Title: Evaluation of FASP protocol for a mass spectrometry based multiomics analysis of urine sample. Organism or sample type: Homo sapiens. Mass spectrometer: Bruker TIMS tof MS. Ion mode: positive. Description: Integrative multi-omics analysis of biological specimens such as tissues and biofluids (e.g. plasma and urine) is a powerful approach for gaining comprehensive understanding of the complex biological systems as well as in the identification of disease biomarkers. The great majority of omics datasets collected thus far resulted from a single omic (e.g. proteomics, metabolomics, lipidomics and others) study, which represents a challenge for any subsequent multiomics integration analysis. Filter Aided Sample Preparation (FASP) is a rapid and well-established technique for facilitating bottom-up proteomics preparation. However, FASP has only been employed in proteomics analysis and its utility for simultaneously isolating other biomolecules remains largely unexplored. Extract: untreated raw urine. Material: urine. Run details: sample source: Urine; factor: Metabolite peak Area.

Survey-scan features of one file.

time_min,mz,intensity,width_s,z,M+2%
6.79,383.091,2.1e3,8,-,-
6.79,348.104,2.0e3,5,-,-
6.79,191.068,1.9e3,9,-,-
6.79,468.199,1.8e3,5,1,-
6.80,278.138,8.5e3,4,1,-
6.80,259.105,6.6e3,5,1,-
6.80,258.166,6.2e3,4,1,-
6.80,277.115,6.2e3,5,1,-
6.80,192.063,4.9e3,7,1,-
6.80,289.033,4.3e3,5,-,-
6.80,231.110,4.3e3,6,-,-
6.80,269.110,3.9e3,6,1,23
6.80,53.038,3.8e3,5,-,-
6.80,243.110,3.6e3,5,-,-
6.80,354.077,3.3e3,6,-,-
6.80,392.174,2.6e3,6,-,-
6.80,361.108,2.2e3,6,-,-
6.80,342.064,2.0e3,6,-,-
6.80,243.150,1.8e3,3,-,-
6.80,207.024,1.8e3,7,-,-
6.81,244.134,9.8e3,6,1,-
6.81,306.043,5.1e3,6,1,15
6.81,261.112,3.8e3,4,-,-
6.81,302.146,3.8e3,15,-,-
6.81,387.196,3.3e3,6,1,-
6.81,317.145,2.9e3,4,-,-
6.81,232.114,2.8e3,8,-,-
6.81,385.201,2.5e3,5,1,-
6.81,206.040,2.5e3,7,-,-
6.81,430.220,2.3e3,6,-,-
6.81,407.183,2.0e3,6,-,-
6.81,209.042,1.9e3,12,-,-
6.81,207.109,1.8e3,8,-,-
6.81,257.008,1.8e3,5,-,-
6.82,402.228,4.6e3,5,1,-
6.82,109.027,3.4e3,6,-,-
6.82,328.098,3.4e3,7,-,-
6.82,211.166,2.1e3,6,-,-
6.82,225.059,1.9e3,5,-,-
6.83,184.058,4.6e3,7,-,-
6.83,294.044,3.8e3,6,-,-
6.83,840.980,2.4e3,5,2,-
6.83,219.098,1.9e3,2,-,-
6.84,146.058,9.4e3,6,-,-
6.84,152.068,3.4e3,5,-,-
6.84,315.150,2.2e3,6,-,-
6.85,394.239,9.7e3,5,1,-
6.85,221.089,4.1e3,5,-,-
6.85,351.065,2.1e3,6,-,-
6.85,227.108,1.9e3,6,-,-
6.85,245.089,6.4e3,5,1,-
6.85,285.081,5.4e3,4,1,-
6.85,203.079,4.8e3,5,1,-
6.85,157.074,4.5e3,5,1,-
6.85,217.095,3.5e3,4,1,-
6.85,252.083,3.4e3,7,-,-
6.85,175.084,2.9e3,5,-,-
6.85,215.172,2.9e3,6,-,-
6.85,393.074,2.5e3,3,-,-
6.85,229.061,1.9e3,6,-,-
6.85,210.108,1.7e3,6,-,-
6.86,195.063,4.5e3,3,-,-
6.87,637.324,8.7e3,3,1,7
6.87,244.093,8.4e3,6,-,-
6.87,223.141,4.6e3,4,-,-
6.87,360.186,2.3e3,6,1,-
6.87,432.274,2.2e3,5,-,-
6.87,314.191,1.8e3,5,-,-
6.88,428.204,3.2e3,5,1,-
6.88,470.215,3.1e3,5,1,-
6.88,401.137,2.3e3,8,-,-
6.88,378.163,2.2e3,5,-,-
6.88,269.146,2.1e3,6,-,-
6.88,211.105,1.9e3,17,-,-
6.89,416.207,4.3e3,6,-,-
6.89,421.162,2.9e3,6,1,28
6.89,324.176,2.7e3,5,1,-
6.89,310.162,2.3e3,3,-,-
6.89,303.096,1.8e3,7,-,-
6.89,399.180,1.8e3,6,-,-
6.90,734.322,1.8e3,4,1,-
6.91,567.169,4.3e3,9,1,-
6.91,100.074,2.8e3,6,-,-
6.92,148.077,5.5e3,8,-,-
6.92,433.231,5.1e3,5,1,-
6.92,322.127,2.4e3,7,1,-
6.92,846.240,2.3e3,8,-,-
6.93,832.278,1.9e3,8,1,-
6.94,60.080,4.0e3,10,-,-
6.95,137.077,9.0e3,8,1,-
6.95,266.138,3.6e3,8,-,-
6.95,284.088,2.9e3,10,-,-
6.95,249.110,2.9e3,9,-,-
6.95,553.181,2.7e3,9,-,-
6.95,247.124,2.2e3,9,-,-
6.96,232.187,6.4e3,4,1,-
6.96,847.246,2.0e3,8,1,52
6.96,214.177,1.7e3,4,-,-
6.97,46.065,4.7e3,13,-,-
6.97,41.038,4.3e3,8,-,-
6.97,304.208,3.7e3,5,1,-
6.97,831.276,3.7e3,8,-,-
6.97,583.140,3.2e3,9,-,-
6.98,130.370,8.8e3,6,-,-
6.98,202.083,4.0e3,8,-,-
6.98,582.133,3.0e3,9,-,-
6.98,114.065,2.8e3,10,-,-
6.98,85.027,2.0e3,3,-,-
6.99,322.160,4.0e3,4,1,-
6.99,270.070,3.8e3,6,-,-
6.99,480.180,2.1e3,6,-,-
6.99,372.244,2.0e3,4,-,-
7.01,289.135,5.3e3,8,-,-
7.01,956.520,4.6e3,5,2,-
7.01,482.117,3.6e3,5,-,-
7.01,279.166,3.2e3,3,-,-
7.02,318.223,5.4e3,5,1,-
7.02,638.016,5.1e3,5,3,-
7.02,311.117,3.4e3,5,1,-
7.02,498.088,2.2e3,5,1,-
7.03,640.277,7.0e3,5,1,16
7.03,302.192,2.9e3,5,-,-
7.03,290.138,2.3e3,6,-,-
7.03,389.212,1.9e3,5,-,-
7.04,317.166,2.9e3,5,-,-
7.04,309.176,2.6e3,4,-,-
7.04,378.163,1.8e3,4,-,-
7.05,626.262,9.0e3,4,1,11
7.05,397.065,7.3e3,6,-,-
7.05,154.084,4.2e3,5,-,-
7.05,381.101,3.6e3,5,1,-
7.05,403.190,3.0e3,4,1,-
7.05,138.089,2.8e3,6,-,-
7.06,180.442,9.7e3,4,-,-
7.06,162.052,7.7e3,5,1,-
7.06,330.113,5.5e3,6,1,-
7.06,65.001,4.3e3,7,-,-
7.06,74.014,3.5e3,6,-,-
7.06,449.156,2.8e3,6,-,-
7.06,560.144,2.7e3,5,1,35
7.06,257.124,2.6e3,5,-,-
7.06,225.120,2.4e3,11,-,-
7.06,359.120,2.3e3,5,-,-
7.06,134.058,2.2e3,8,-,-
7.06,399.086,2.0e3,6,-,-
7.06,594.093,1.7e3,5,1,-
7.07,399.123,8.7e3,5,1,-
7.07,275.102,6.1e3,6,1,-
7.07,413.037,5.8e3,6,1,34
7.07,591.086,4.6e3,5,1,12
7.07,412.030,4.3e3,6,-,-
7.07,55.017,2.9e3,6,-,-
7.07,70.064,2.6e3,6,-,-
7.08,116.069,8.8e3,7,1,-
7.08,383.077,5.6e3,6,1,-
7.08,381.075,5.5e3,5,-,-
7.08,152.068,5.0e3,8,-,-
7.08,226.104,4.4e3,6,-,-
7.08,284.091,2.5e3,7,-,-
7.08,227.079,2.1e3,5,-,-
7.08,38.963,1.9e3,12,-,-
7.09,362.080,5.7e3,5,-,-
7.09,280.117,3.6e3,12,-,-
7.09,349.134,3.5e3,6,1,-
7.09,287.156,2.5e3,12,-,-
7.09,272.089,2.1e3,6,-,-
7.09,401.136,2.1e3,8,-,-
7.10,251.135,8.7e3,9,1,-
7.10,283.111,7.4e3,5,-,-
7.10,371.139,5.0e3,6,1,-
7.10,164.068,4.3e3,7,-,-
7.10,328.182,4.2e3,6,1,55
7.10,394.203,3.5e3,3,-,-
7.10,452.151,3.1e3,6,1,-
7.10,62.059,2.6e3,16,-,-
7.10,356.093,2.5e3,7,-,-
7.10,241.102,2.4e3,6,-,-
7.10,339.099,2.1e3,9,-,-
7.10,281.096,1.9e3,6,-,-
7.10,330.131,1.9e3,5,-,-
7.10,259.096,1.8e3,6,-,-
7.11,277.113,3.6e3,6,-,-
7.11,616.216,2.5e3,6,-,-
7.11,85.027,2.4e3,3,-,-
7.11,393.073,2.3e3,7,-,-
7.11,342.113,1.9e3,8,-,-
7.12,213.109,7.8e3,4,-,-
7.12,309.137,5.0e3,6,1,25
7.12,457.107,4.9e3,6,1,-
7.12,336.152,2.6e3,5,-,-
7.12,323.063,2.6e3,8,-,-
7.12,263.087,1.9e3,8,-,-
7.12,255.130,1.9e3,8,-,-
7.13,241.085,3.3e3,5,-,-
7.14,460.232,4.6e3,5,1,-
7.14,465.187,3.2e3,5,1,-
7.14,335.192,2.3e3,3,-,-
7.14,233.124,2.2e3,6,-,-
7.14,148.110,2.0e3,6,-,-
7.15,175.120,5.9e3,6,-,-
